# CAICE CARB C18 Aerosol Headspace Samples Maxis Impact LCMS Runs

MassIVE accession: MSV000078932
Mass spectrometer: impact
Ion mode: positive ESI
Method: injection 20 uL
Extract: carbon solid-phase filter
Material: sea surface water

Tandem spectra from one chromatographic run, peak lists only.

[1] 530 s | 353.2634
53.9404 / 14, 104.9918 / 100, 105.9972 / 13, 129.9792 / 14, 142.9447 / 10, 153.0160 / 11
160.0112 / 10, 179.1718 / 10, 184.8943 / 24, 186.9959 / 38, 188.0000 / 12, 194.0052 / 11
214.0086 / 10, 240.2338 / 14, 250.9193 / 9, 269.0036 / 25, 278.1024 / 13, 303.3106 / 11
309.1920 / 13, 335.2982 / 10, 351.1790 / 13, 351.3468 / 10

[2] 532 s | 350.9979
104.8924 / 8, 104.9922 / 100, 106.0217 / 9, 152.1562 / 9, 166.9698 / 6, 182.8880 / 9
184.8897 / 39, 186.9974 / 83, 187.2078 / 12, 188.0086 / 11, 204.9004 / 7, 218.8705 / 9
219.0941 / 8, 226.9066 / 8, 262.9767 / 6, 264.1033 / 6, 266.9774 / 6, 269.0019 / 16
270.0077 / 9, 337.0444 / 8, 338.0180 / 6, 349.1992 / 8

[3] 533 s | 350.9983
72.0280 / 9, 100.0932 / 14, 104.9916 / 100, 106.0012 / 10, 119.0858 / 10, 142.9398 / 13
145.1091 / 13, 147.8890 / 8, 172.9503 / 13, 184.8883 / 26, 185.8874 / 19, 186.9973 / 65
187.1559 / 10, 188.0304 / 8, 221.1239 / 12, 225.8833 / 8, 227.1972 / 10, 266.9320 / 8
268.9971 / 20, 269.2012 / 13, 294.1484 / 8, 296.2872 / 8

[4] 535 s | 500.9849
104.9923 / 66, 123.0748 / 23, 128.9542 / 21, 161.0215 / 21, 172.9763 / 38, 173.0995 / 23
184.8936 / 38, 186.9971 / 100, 194.1382 / 22, 195.0147 / 23, 201.1182 / 22, 212.1364 / 23
226.9636 / 26, 254.9864 / 38, 269.0003 / 64, 282.2830 / 25, 293.0991 / 24, 317.1164 / 26
333.1316 / 22, 368.2091 / 23, 433.3003 / 22, 464.1635 / 26

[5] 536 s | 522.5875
104.9934 / 11, 128.9565 / 14, 129.9928 / 10, 172.9818 / 13, 197.9722 / 10, 213.0177 / 10
227.2123 / 12, 254.9833 / 10, 283.2795 / 14, 289.9484 / 11, 293.9905 / 11, 298.3383 / 10
337.8812 / 10, 343.8875 / 12, 357.1486 / 12, 358.1487 / 16, 367.1796 / 11, 375.1710 / 11
385.1739 / 9, 391.8881 / 11, 464.3563 / 11, 522.5948 / 100

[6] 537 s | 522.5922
128.9496 / 13, 158.9011 / 11, 184.8897 / 17, 208.9622 / 16, 228.2534 / 18, 249.0045 / 16
254.9893 / 10, 268.9891 / 10, 270.3280 / 11, 282.9580 / 11, 292.9558 / 13, 308.8806 / 10
314.0181 / 11, 315.9945 / 13, 345.1272 / 11, 346.7852 / 10, 348.9873 / 12, 357.1493 / 16
360.8506 / 11, 372.1801 / 11, 374.9626 / 11, 522.5962 / 100

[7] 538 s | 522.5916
128.9518 / 71, 129.9892 / 88, 130.9898 / 63, 137.0509 / 69, 138.1145 / 54, 186.9953 / 100
198.9916 / 60, 238.0602 / 69, 290.9477 / 68, 298.3497 / 58, 316.9601 / 56, 347.7957 / 61
360.8282 / 64, 360.9718 / 51, 371.1544 / 56, 371.2368 / 76, 372.9667 / 53, 373.9005 / 56
443.0186 / 51, 446.7305 / 54, 478.7821 / 51, 519.3177 / 56

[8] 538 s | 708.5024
186.9945 / 10, 228.9831 / 11, 383.1435 / 14, 392.9993 / 7, 439.2066 / 22, 440.2165 / 11
462.9646 / 9, 490.9242 / 8, 495.2679 / 90, 496.2701 / 27, 551.3286 / 100, 551.9670 / 8
552.3319 / 32, 553.3383 / 12, 607.3937 / 91, 607.4730 / 9, 608.3961 / 39, 609.3898 / 11
663.4540 / 55, 664.4576 / 45, 664.5455 / 7, 665.4519 / 8

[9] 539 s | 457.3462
104.9921 / 11, 128.9587 / 12, 156.1385 / 10, 184.8877 / 11, 184.9781 / 12, 201.0903 / 9
210.0706 / 8, 221.1239 / 11, 222.9729 / 7, 224.9877 / 11, 229.1196 / 11, 250.0161 / 8
257.1220 / 7, 268.9893 / 7, 293.9439 / 15, 311.9218 / 8, 323.2326 / 7, 347.1512 / 9
374.1702 / 11, 401.2570 / 11, 425.3401 / 10, 457.3517 / 100

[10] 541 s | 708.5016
133.1611 / 7, 162.9449 / 6, 186.9966 / 13, 228.9871 / 12, 383.1375 / 7, 391.8999 / 7
439.2067 / 26, 440.2218 / 7, 444.9509 / 7, 495.2668 / 98, 496.2731 / 38, 497.2664 / 13
551.3273 / 95, 552.3334 / 45, 553.3311 / 14, 607.3893 / 100, 608.3959 / 40, 609.3818 / 7
609.4688 / 7, 663.4538 / 79, 664.4553 / 57, 665.4633 / 9

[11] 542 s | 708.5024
228.9863 / 13, 287.0233 / 6, 301.1951 / 6, 310.9881 / 6, 323.1717 / 6, 380.2760 / 6
439.2034 / 18, 439.3685 / 6, 440.2015 / 6, 495.2660 / 89, 496.2771 / 36, 497.2934 / 16
551.3295 / 100, 552.3300 / 42, 553.3298 / 8, 607.3889 / 82, 608.3939 / 52, 609.3991 / 14
609.4763 / 6, 663.4579 / 69, 664.4529 / 44, 665.4467 / 10

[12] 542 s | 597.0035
104.9957 / 33, 128.9525 / 14, 172.9738 / 14, 184.8925 / 39, 186.9974 / 100, 187.9956 / 17
209.9667 / 13, 217.0855 / 13, 269.0002 / 75, 272.0111 / 14, 273.1536 / 14, 282.2795 / 20
292.9389 / 14, 297.9771 / 12, 311.3206 / 12, 348.9094 / 18, 366.1399 / 13, 376.3225 / 12
383.1859 / 14, 430.9274 / 12, 539.1157 / 12, 554.2771 / 12

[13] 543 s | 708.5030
104.9922 / 7, 177.1255 / 6, 186.9966 / 8, 213.1541 / 6, 293.9970 / 7, 439.2057 / 25
440.2071 / 10, 495.2711 / 100, 496.2716 / 46, 497.2859 / 11, 551.3303 / 88, 552.3339 / 36
553.3384 / 17, 557.0616 / 7, 594.5471 / 7, 606.6913 / 7, 607.3889 / 97, 608.3982 / 39
609.3870 / 8, 663.4522 / 80, 664.4552 / 39, 665.4600 / 11

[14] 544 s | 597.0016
46.9171 / 8, 97.9265 / 9, 104.9900 / 15, 118.9687 / 11, 184.8859 / 11, 186.9980 / 100
197.9805 / 8, 224.8773 / 9, 226.8857 / 8, 244.9594 / 15, 254.9855 / 11, 266.8970 / 12
267.8978 / 8, 268.8849 / 8, 269.0012 / 92, 292.9867 / 8, 327.3246 / 8, 346.8807 / 9
348.8982 / 15, 370.2991 / 9, 371.1586 / 10, 518.0321 / 8

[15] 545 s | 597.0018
67.9015 / 14, 81.0216 / 11, 104.9935 / 25, 145.1404 / 14, 159.1145 / 10, 184.8916 / 43
186.9961 / 100, 187.9460 / 10, 224.8864 / 10, 228.9753 / 10, 229.2221 / 10, 255.2247 / 10
266.8981 / 19, 269.0007 / 33, 269.8870 / 12, 280.9516 / 10, 282.2919 / 13, 294.0020 / 10
311.3181 / 16, 314.3287 / 11, 328.3416 / 10, 341.9580 / 14

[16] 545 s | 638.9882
105.0006 / 14, 118.0423 / 12, 175.0489 / 17, 186.9917 / 22, 197.9806 / 11, 228.9834 / 100
254.9967 / 15, 269.0060 / 11, 283.2561 / 11, 284.9924 / 11, 308.8844 / 14, 311.3011 / 11
312.3294 / 12, 322.8611 / 11, 390.9125 / 11, 392.9925 / 31, 393.0424 / 13, 422.0412 / 12
463.2301 / 11, 517.8559 / 11, 616.8825 / 15, 621.4149 / 13

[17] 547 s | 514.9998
71.9741 / 7, 86.9029 / 7, 104.9924 / 48, 129.9589 / 6, 129.9890 / 7, 133.0282 / 6
151.0717 / 7, 156.0691 / 7, 163.8474 / 8, 183.2246 / 7, 184.8923 / 20, 186.9968 / 100
224.2489 / 7, 266.8969 / 10, 266.9876 / 7, 267.8949 / 12, 269.0009 / 43, 314.0293 / 7
427.1470 / 7, 512.5259 / 7, 513.3636 / 7, 513.4426 / 12

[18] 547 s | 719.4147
81.9588 / 3, 104.9928 / 4, 129.9839 / 4, 132.9938 / 3, 141.0633 / 3, 186.9956 / 5
228.9893 / 8, 246.9445 / 3, 248.9171 / 3, 268.9896 / 5, 286.9396 / 6, 307.9034 / 4
322.9328 / 3, 378.9903 / 3, 381.2042 / 4, 392.9854 / 6, 472.8946 / 4, 474.9880 / 3
476.2239 / 4, 601.8967 / 3, 715.7369 / 3, 719.4243 / 100

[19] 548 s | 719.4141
104.9936 / 82, 186.9979 / 71, 199.1237 / 39, 228.9874 / 100, 240.9748 / 36, 251.9788 / 36
254.9957 / 28, 293.9919 / 29, 325.1732 / 28, 348.8839 / 29, 390.9221 / 28, 392.9958 / 45
442.2339 / 54, 460.4864 / 44, 474.1964 / 45, 475.1811 / 51, 477.3176 / 27, 554.2961 / 32
578.9605 / 32, 628.5632 / 31, 681.8443 / 31, 701.1916 / 28

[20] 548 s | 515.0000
104.9898 / 30, 129.9974 / 9, 132.9844 / 9, 184.8933 / 21, 184.9781 / 9, 186.9973 / 100
201.1041 / 8, 207.8830 / 8, 226.8737 / 8, 255.2055 / 9, 266.8968 / 32, 269.0005 / 97
269.9555 / 9, 270.0057 / 12, 271.0026 / 10, 279.2509 / 11, 280.9449 / 9, 292.9493 / 10
349.9095 / 9, 358.0277 / 8, 386.8460 / 9, 513.4529 / 15

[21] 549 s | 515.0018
104.9909 / 55, 105.0248 / 6, 128.9528 / 6, 164.2037 / 7, 174.1343 / 8, 182.8853 / 6
184.8898 / 19, 185.8878 / 9, 186.9958 / 100, 188.0036 / 7, 188.1477 / 6, 202.9779 / 7
226.2271 / 6, 228.9810 / 7, 266.8954 / 11, 269.0006 / 45, 270.0033 / 9, 303.1723 / 6
323.1717 / 6, 371.1451 / 7, 371.2562 / 7, 500.3735 / 6

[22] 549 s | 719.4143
147.0390 / 13, 228.9832 / 33, 231.0560 / 12, 308.8779 / 15, 348.2522 / 11, 369.0908 / 14
392.9984 / 14, 393.9938 / 12, 397.2675 / 14, 441.2837 / 12, 463.3708 / 11, 472.9827 / 13
474.9958 / 12, 486.9842 / 13, 537.9112 / 11, 582.8662 / 14, 624.9188 / 11, 648.8450 / 11
701.6809 / 13, 702.0023 / 13, 717.5189 / 13, 719.4207 / 100

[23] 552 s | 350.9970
51.9981 / 10, 72.0703 / 10, 78.8808 / 10, 92.8884 / 9, 104.9128 / 10, 104.9922 / 100
105.9992 / 12, 106.9986 / 11, 128.9633 / 8, 129.9951 / 9, 184.8888 / 61, 184.9836 / 9
185.0729 / 9, 185.8907 / 10, 186.8996 / 12, 186.9977 / 83, 188.0031 / 19, 238.0145 / 10
254.2440 / 10, 263.1639 / 8, 269.0040 / 22, 349.2281 / 9

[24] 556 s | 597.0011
82.0019 / 11, 104.9908 / 33, 164.9257 / 20, 171.0466 / 12, 178.1644 / 33, 184.8905 / 30
184.9754 / 12, 186.9980 / 100, 188.0074 / 21, 210.1137 / 12, 226.8976 / 11, 266.8925 / 18
268.9998 / 68, 280.9681 / 12, 282.3096 / 12, 294.0052 / 11, 309.1884 / 11, 309.3282 / 20
310.3190 / 11, 348.8993 / 29, 351.0061 / 18, 408.8929 / 11

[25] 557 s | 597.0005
104.9916 / 39, 105.0106 / 14, 129.9860 / 13, 133.0853 / 13, 184.8872 / 21, 185.8961 / 16
186.9962 / 100, 207.8772 / 14, 223.9956 / 14, 224.9579 / 16, 232.9036 / 14, 266.9873 / 18
267.8926 / 15, 269.0003 / 84, 269.0429 / 15, 301.2470 / 15, 309.3388 / 15, 310.3131 / 32
348.8959 / 16, 350.8884 / 14, 477.3306 / 16, 540.3632 / 15

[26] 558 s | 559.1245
207.0354 / 7, 208.0293 / 6, 223.0640 / 15, 224.0639 / 6, 225.0578 / 9, 226.0638 / 6
227.0408 / 5, 228.9847 / 15, 283.0494 / 10, 286.0112 / 6, 287.0102 / 11, 299.0643 / 8
301.0587 / 8, 302.0560 / 8, 355.0716 / 12, 356.0747 / 7, 357.0722 / 9, 357.1140 / 6
358.0735 / 11, 371.1685 / 7, 373.1006 / 6, 559.1310 / 100

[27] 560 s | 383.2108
72.9560 / 6, 104.9961 / 9, 121.0865 / 9, 150.0201 / 8, 179.1108 / 7, 184.8918 / 6
217.0829 / 5, 219.0062 / 8, 219.0974 / 8, 237.7356 / 7, 240.9658 / 8, 278.9854 / 7
301.2140 / 100, 302.2164 / 45, 302.2629 / 7, 303.2105 / 9, 319.2230 / 7, 324.1560 / 6
340.1771 / 6, 363.0421 / 6, 370.1274 / 5, 381.3747 / 8

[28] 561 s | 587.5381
104.9893 / 10, 108.0814 / 17, 161.0973 / 10, 250.1075 / 12, 259.0192 / 14, 263.0009 / 17
300.2542 / 14, 307.1258 / 12, 318.9251 / 12, 339.1729 / 10, 350.2930 / 13, 371.1707 / 10
399.2246 / 12, 455.2999 / 12, 465.6731 / 10, 488.2584 / 15, 503.0399 / 10, 507.3484 / 12
559.1339 / 13, 585.4288 / 10, 585.5444 / 10, 587.5466 / 100

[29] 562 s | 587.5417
172.9848 / 8, 182.0394 / 8, 185.1595 / 9, 188.0047 / 9, 208.9625 / 9, 236.9880 / 9
253.1450 / 7, 254.9961 / 8, 256.9367 / 8, 291.2230 / 7, 294.0055 / 8, 329.1153 / 8
343.2220 / 8, 357.2006 / 12, 362.8445 / 8, 387.2061 / 9, 398.3548 / 12, 425.1887 / 13
510.3540 / 10, 549.9044 / 9, 585.5707 / 8, 587.5467 / 100

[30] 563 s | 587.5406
104.9865 / 6, 129.9837 / 8, 144.1072 / 8, 186.9965 / 8, 202.9440 / 7, 221.1535 / 7
242.8367 / 6, 262.9832 / 8, 283.2972 / 9, 309.9932 / 6, 355.9312 / 6, 366.8557 / 6
371.1760 / 8, 396.2578 / 7, 418.7631 / 7, 427.8619 / 8, 448.5107 / 7, 505.2807 / 6
516.3318 / 7, 536.9573 / 6, 578.4821 / 6, 587.5470 / 100

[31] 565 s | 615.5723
135.0009 / 51, 184.9026 / 60, 186.9983 / 50, 208.0122 / 60, 226.8766 / 76, 227.1965 / 64
229.9905 / 51, 266.9648 / 51, 268.0217 / 56, 275.2085 / 50, 281.0511 / 66, 284.2879 / 83
287.0126 / 51, 289.0282 / 57, 302.0450 / 53, 321.1021 / 56, 357.0648 / 70, 371.1696 / 100
477.0442 / 59, 532.3688 / 61, 613.3050 / 62, 613.5656 / 61

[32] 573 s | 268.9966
63.8872 / 11, 104.9927 / 100, 105.9990 / 11, 106.9905 / 11, 109.0656 / 10, 118.0013 / 9
118.9623 / 7, 128.9566 / 9, 184.9783 / 10, 187.0014 / 11, 208.1069 / 7, 211.1472 / 8
237.1473 / 10, 238.1558 / 12, 252.1684 / 14, 253.1324 / 9

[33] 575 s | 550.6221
104.9902 / 2, 152.1146 / 2, 184.8904 / 6, 186.9972 / 3, 220.9556 / 3, 246.2324 / 2
267.0037 / 2, 296.2643 / 2, 298.3449 / 9, 324.9296 / 3, 329.2307 / 2, 348.7798 / 2
355.0747 / 3, 355.2864 / 3, 371.1532 / 2, 388.2750 / 3, 404.9782 / 2, 473.3585 / 3
518.3674 / 3, 534.2838 / 2, 548.6217 / 4, 550.6302 / 100

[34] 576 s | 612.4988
133.0871 / 66, 178.1222 / 36, 184.8875 / 57, 221.0854 / 42, 221.1420 / 40, 226.8824 / 53
228.9844 / 40, 239.0962 / 72, 268.9987 / 49, 282.2820 / 100, 283.2796 / 38, 285.0081 / 95
299.0672 / 70, 309.3264 / 39, 310.3166 / 76, 326.9676 / 63, 344.9691 / 37, 355.0762 / 75
356.0706 / 40, 416.0413 / 37, 566.5771 / 53, 583.3138 / 42

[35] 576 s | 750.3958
129.9861 / 11, 159.0670 / 7, 161.1175 / 8, 244.9549 / 8, 254.9867 / 13, 268.9962 / 10
350.9894 / 8, 387.2064 / 8, 387.2533 / 8, 420.4948 / 9, 435.0037 / 8, 474.8191 / 9
507.7652 / 8, 709.0760 / 8, 709.3859 / 100, 710.3804 / 76, 711.2010 / 9, 711.3843 / 34
711.4927 / 9, 712.3044 / 8, 712.3796 / 36, 713.3693 / 18

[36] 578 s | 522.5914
129.0017 / 6, 133.0842 / 6, 160.1647 / 7, 165.1173 / 6, 176.1398 / 6, 177.1146 / 7
184.8808 / 6, 186.9948 / 6, 227.2004 / 7, 255.0532 / 6, 266.8884 / 6, 267.7418 / 7
270.3193 / 12, 283.1785 / 7, 331.2905 / 7, 360.2172 / 7, 371.1769 / 6, 419.2964 / 6
430.6594 / 6, 503.9409 / 6, 509.4016 / 6, 522.5959 / 100

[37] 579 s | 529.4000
106.9616 / 67, 134.0852 / 72, 175.0462 / 70, 184.8944 / 68, 186.9034 / 68, 186.9915 / 100
202.9838 / 67, 226.0210 / 62, 227.1993 / 70, 228.9875 / 68, 280.9683 / 64, 283.0052 / 83
327.3535 / 75, 343.1173 / 61, 346.7772 / 61, 355.2976 / 59, 367.2003 / 85, 386.1737 / 61
423.1940 / 62, 485.4111 / 62, 506.5422 / 65, 526.5248 / 68

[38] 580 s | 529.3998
104.9882 / 47, 129.9841 / 100, 140.9641 / 67, 184.8928 / 64, 186.9959 / 50, 207.9634 / 68
212.0148 / 50, 214.9609 / 51, 228.2116 / 69, 233.0008 / 74, 239.2125 / 51, 269.0057 / 49
269.9491 / 49, 283.0554 / 71, 287.0034 / 49, 288.8727 / 56, 321.1305 / 64, 329.1514 / 54
338.9750 / 55, 378.9784 / 53, 385.1858 / 51, 527.4507 / 62

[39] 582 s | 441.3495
61.9971 / 49, 119.0709 / 68, 121.1040 / 78, 123.1124 / 61, 157.1716 / 71, 184.8897 / 87
196.9776 / 57, 201.1072 / 77, 217.0039 / 51, 220.9292 / 62, 229.1199 / 71, 242.8401 / 57
266.9844 / 54, 275.1856 / 71, 353.1946 / 51, 357.1524 / 59, 363.1711 / 55, 383.2411 / 52
385.1939 / 65, 399.2446 / 57, 426.2106 / 74, 439.4152 / 100

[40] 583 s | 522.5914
151.9724 / 37, 171.1430 / 40, 184.8977 / 43, 195.1262 / 40, 227.1996 / 40, 232.0669 / 35
240.8577 / 33, 242.8586 / 34, 268.2986 / 37, 270.3152 / 39, 277.1152 / 45, 298.3452 / 32
299.3486 / 33, 302.8197 / 35, 359.2292 / 42, 360.2249 / 32, 360.8441 / 32, 385.1780 / 100
443.0447 / 34, 443.2958 / 39, 518.1774 / 34, 520.2909 / 49

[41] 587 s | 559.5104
104.9923 / 14, 134.0921 / 9, 184.8936 / 27, 187.0059 / 11, 224.8804 / 8, 224.9789 / 11
229.9921 / 8, 249.8967 / 9, 254.9833 / 8, 266.8981 / 12, 300.3057 / 9, 348.1450 / 8
357.0652 / 10, 371.1617 / 11, 376.8986 / 8, 416.0251 / 10, 494.2654 / 9, 515.3610 / 10
525.9009 / 10, 557.4347 / 9, 557.4858 / 23, 559.5179 / 100

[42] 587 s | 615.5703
104.0104 / 65, 104.9923 / 59, 131.1380 / 53, 151.9650 / 58, 184.8848 / 100, 221.0886 / 53
223.2106 / 62, 226.8788 / 61, 227.2034 / 52, 269.0117 / 99, 283.2729 / 59, 284.8037 / 55
300.3022 / 58, 305.1598 / 58, 308.8877 / 55, 329.3422 / 54, 336.2931 / 61, 368.2016 / 55
390.8795 / 62, 468.1865 / 59, 531.2498 / 53, 613.3613 / 55

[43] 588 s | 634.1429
208.0305 / 19, 211.0040 / 17, 223.0694 / 19, 224.0674 / 17, 239.0929 / 17, 286.0099 / 20
287.0063 / 27, 302.0695 / 26, 305.0108 / 17, 309.3310 / 29, 310.3158 / 47, 311.3055 / 31
327.3383 / 33, 355.0676 / 25, 356.0667 / 33, 357.0689 / 60, 358.0745 / 27, 367.2331 / 17
373.1113 / 17, 385.1781 / 36, 386.1797 / 17, 634.1509 / 100

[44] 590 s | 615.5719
144.9871 / 5, 153.0874 / 5, 166.0872 / 5, 175.1225 / 5, 177.1100 / 6, 227.2069 / 9
264.9735 / 5, 269.2863 / 5, 271.9818 / 5, 283.1691 / 5, 284.9622 / 5, 287.0135 / 5
367.1987 / 5, 448.1866 / 5, 459.2669 / 6, 461.2763 / 5, 532.7175 / 6, 547.2635 / 5
603.3705 / 5, 613.4893 / 5, 613.5825 / 7, 615.5782 / 100

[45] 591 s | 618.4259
124.0801 / 10, 133.0842 / 25, 144.0771 / 14, 155.0994 / 10, 177.1142 / 17, 184.8923 / 11
187.0047 / 11, 199.0967 / 12, 199.1291 / 17, 210.1211 / 13, 227.2016 / 14, 266.8953 / 12
284.2840 / 10, 293.9896 / 11, 346.7873 / 10, 371.1627 / 13, 477.9938 / 10, 540.0243 / 15
558.0125 / 19, 615.4370 / 10, 615.5829 / 100, 616.5825 / 44

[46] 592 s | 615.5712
111.1129 / 13, 133.0852 / 44, 144.0784 / 12, 155.1014 / 11, 166.0921 / 22, 177.1122 / 19
199.1010 / 12, 199.1334 / 15, 210.1138 / 14, 221.1388 / 20, 227.2024 / 19, 244.1582 / 13
283.2635 / 11, 357.0909 / 13, 385.2592 / 11, 397.2475 / 11, 439.7809 / 13, 516.3674 / 14
576.3789 / 11, 613.3947 / 12, 613.9119 / 11, 615.5787 / 100

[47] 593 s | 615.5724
102.0664 / 6, 133.0905 / 11, 134.0897 / 6, 144.0803 / 6, 155.0916 / 8, 177.1085 / 10
199.0871 / 6, 212.1420 / 6, 255.2435 / 7, 283.2673 / 7, 284.8176 / 5, 333.1895 / 7
356.0623 / 5, 357.0687 / 7, 363.9401 / 7, 373.1091 / 6, 448.2746 / 7, 488.3385 / 6
503.2889 / 5, 532.3728 / 6, 533.3781 / 6, 615.5803 / 100

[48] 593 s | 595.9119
133.0886 / 100, 144.0791 / 46, 155.1009 / 30, 159.1244 / 33, 177.1093 / 52, 178.1139 / 32
188.1040 / 39, 199.1320 / 36, 210.1182 / 33, 232.1272 / 40, 295.2706 / 33, 309.3255 / 45
310.3109 / 85, 311.3150 / 78, 336.9495 / 34, 353.2126 / 30, 377.2012 / 43, 428.2854 / 32
449.3488 / 36, 478.8826 / 38, 503.5164 / 31, 574.4237 / 33

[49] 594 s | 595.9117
102.0666 / 22, 121.0777 / 28, 133.0858 / 39, 144.0796 / 35, 155.0992 / 25, 177.1180 / 65
178.1131 / 23, 187.0004 / 64, 188.1016 / 43, 199.1250 / 27, 221.1462 / 51, 266.9079 / 36
268.9942 / 49, 297.2605 / 24, 309.3325 / 38, 310.3116 / 100, 311.3069 / 41, 327.3407 / 37
409.1950 / 22, 510.9963 / 23, 555.9035 / 24, 575.5784 / 22

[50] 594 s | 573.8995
105.0007 / 47, 122.0655 / 45, 124.0829 / 50, 133.0871 / 100, 144.0821 / 46, 146.0979 / 48
155.1091 / 46, 159.1020 / 51, 171.1352 / 49, 177.1086 / 70, 184.8907 / 92, 186.9932 / 71
210.1235 / 53, 219.1209 / 47, 232.1276 / 46, 244.2489 / 53, 298.2006 / 46, 345.2139 / 83
347.0700 / 45, 485.3320 / 57, 525.3002 / 59, 571.4286 / 55

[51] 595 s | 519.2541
165.0946 / 30, 184.8906 / 54, 185.8911 / 30, 186.9958 / 46, 187.9955 / 34, 251.0490 / 73
270.3221 / 38, 298.3473 / 31, 307.1154 / 49, 307.8998 / 30, 308.1148 / 45, 314.1530 / 40
319.0036 / 30, 328.0417 / 36, 363.1729 / 100, 364.1671 / 52, 381.2237 / 35, 419.2316 / 46
475.2885 / 80, 476.4067 / 30, 517.3692 / 64, 517.4270 / 32

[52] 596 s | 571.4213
97.1020 / 16, 123.1191 / 16, 133.0837 / 35, 134.0877 / 17, 161.1202 / 14, 166.0952 / 17
182.8938 / 15, 184.8900 / 20, 199.1241 / 15, 221.1432 / 16, 266.9005 / 31, 323.1583 / 21
385.1708 / 17, 391.1963 / 16, 419.2217 / 16, 441.2249 / 15, 459.2635 / 15, 497.2846 / 100
498.2906 / 40, 509.3576 / 14, 515.3078 / 17, 571.4153 / 19

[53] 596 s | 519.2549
107.9677 / 2, 113.0958 / 1, 164.0563 / 1, 184.8873 / 2, 186.9968 / 2, 236.9882 / 1
248.1178 / 1, 251.0445 / 2, 255.0789 / 1, 266.8935 / 1, 285.2915 / 1, 307.1094 / 5
309.2868 / 1, 357.1628 / 2, 363.1716 / 13, 364.1745 / 5, 419.2373 / 3, 420.2430 / 1
475.2901 / 2, 486.1869 / 1, 517.3751 / 3, 519.2618 / 100

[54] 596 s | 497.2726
104.9881 / 24, 133.0833 / 25, 141.0799 / 27, 173.1049 / 21, 185.8964 / 22, 187.0021 / 25
268.9960 / 23, 269.0386 / 22, 271.0515 / 24, 274.2397 / 28, 343.2061 / 23, 348.9026 / 24
357.1478 / 45, 364.6923 / 22, 413.0983 / 22, 413.2137 / 26, 429.3239 / 21, 441.2165 / 100
442.2077 / 28, 442.2325 / 42, 447.9219 / 22, 495.3407 / 21

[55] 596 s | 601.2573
130.1593 / 3, 497.2812 / 3, 519.2624 / 100, 520.2664 / 34, 521.2641 / 11, 598.4009 / 4
598.8957 / 3

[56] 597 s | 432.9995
104.9944 / 81, 105.9911 / 11, 123.1191 / 14, 153.0703 / 15, 162.9885 / 12, 164.9234 / 12
184.8919 / 20, 184.9838 / 11, 185.8882 / 22, 186.9984 / 100, 187.0287 / 23, 208.8822 / 11
210.9910 / 13, 228.9845 / 12, 256.0262 / 11, 266.9812 / 17, 267.8950 / 11, 270.0056 / 13
430.3357 / 12, 431.2492 / 11, 431.2997 / 10, 431.3576 / 12

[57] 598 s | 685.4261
519.1306 / 3, 519.2626 / 100, 520.2672 / 41, 521.2659 / 10, 521.3282 / 4, 552.3318 / 3
602.2641 / 5, 609.3922 / 5, 683.2673 / 5

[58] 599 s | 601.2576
519.2635 / 100, 520.2661 / 34, 521.2720 / 10

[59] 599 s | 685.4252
104.9965 / 4, 116.0695 / 4, 178.0240 / 4, 184.8864 / 4, 316.9751 / 4, 355.0807 / 7
359.0297 / 6, 496.2935 / 4, 497.2456 / 5, 497.2769 / 4, 497.3387 / 4, 519.2615 / 100
520.2639 / 61, 521.2701 / 13, 522.2662 / 7, 551.3187 / 5, 553.3268 / 11, 609.4062 / 5
665.4638 / 4, 683.3165 / 6, 683.4819 / 4, 683.6898 / 4

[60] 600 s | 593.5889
104.9927 / 20, 119.0606 / 15, 122.0927 / 33, 181.1604 / 15, 184.8889 / 17, 185.8880 / 17
186.9993 / 19, 243.1902 / 16, 269.0011 / 60, 270.0013 / 15, 284.8447 / 18, 296.2669 / 16
309.3242 / 75, 309.8568 / 17, 310.3131 / 100, 311.3171 / 16, 312.3013 / 15, 327.3400 / 45
347.8260 / 15, 510.4388 / 17, 510.8387 / 17, 551.5562 / 19

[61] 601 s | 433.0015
90.9608 / 6, 104.9914 / 42, 107.9676 / 8, 149.0255 / 7, 165.1250 / 10, 167.0367 / 7
184.8896 / 21, 184.9200 / 10, 184.9863 / 7, 185.8923 / 20, 186.9967 / 100, 202.9044 / 7
209.1493 / 7, 225.8954 / 7, 267.8914 / 9, 269.0066 / 14, 346.3292 / 7, 347.8110 / 7
352.2045 / 7, 431.2496 / 8, 431.2992 / 8, 431.4437 / 9

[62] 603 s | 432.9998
104.9917 / 40, 105.9931 / 9, 107.9676 / 20, 129.9883 / 18, 147.0320 / 9, 149.0266 / 11
163.1176 / 9, 184.8901 / 36, 184.9755 / 8, 186.9957 / 100, 187.9924 / 10, 247.8921 / 8
251.1494 / 10, 268.9973 / 16, 290.8906 / 8, 333.3096 / 9, 353.2056 / 9, 374.0127 / 9
430.2717 / 8, 430.3127 / 8, 431.2333 / 8, 431.3035 / 8

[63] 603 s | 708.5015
104.9902 / 3, 129.9860 / 4, 383.1484 / 6, 439.2058 / 18, 439.2603 / 4, 440.2052 / 9
495.2670 / 80, 496.2704 / 30, 497.2809 / 8, 551.3295 / 85, 552.3309 / 32, 553.3391 / 9
607.3911 / 100, 608.3947 / 30, 608.5118 / 3, 609.3979 / 14, 610.3923 / 4, 663.4514 / 58
664.4592 / 39, 665.4609 / 11, 706.4620 / 3
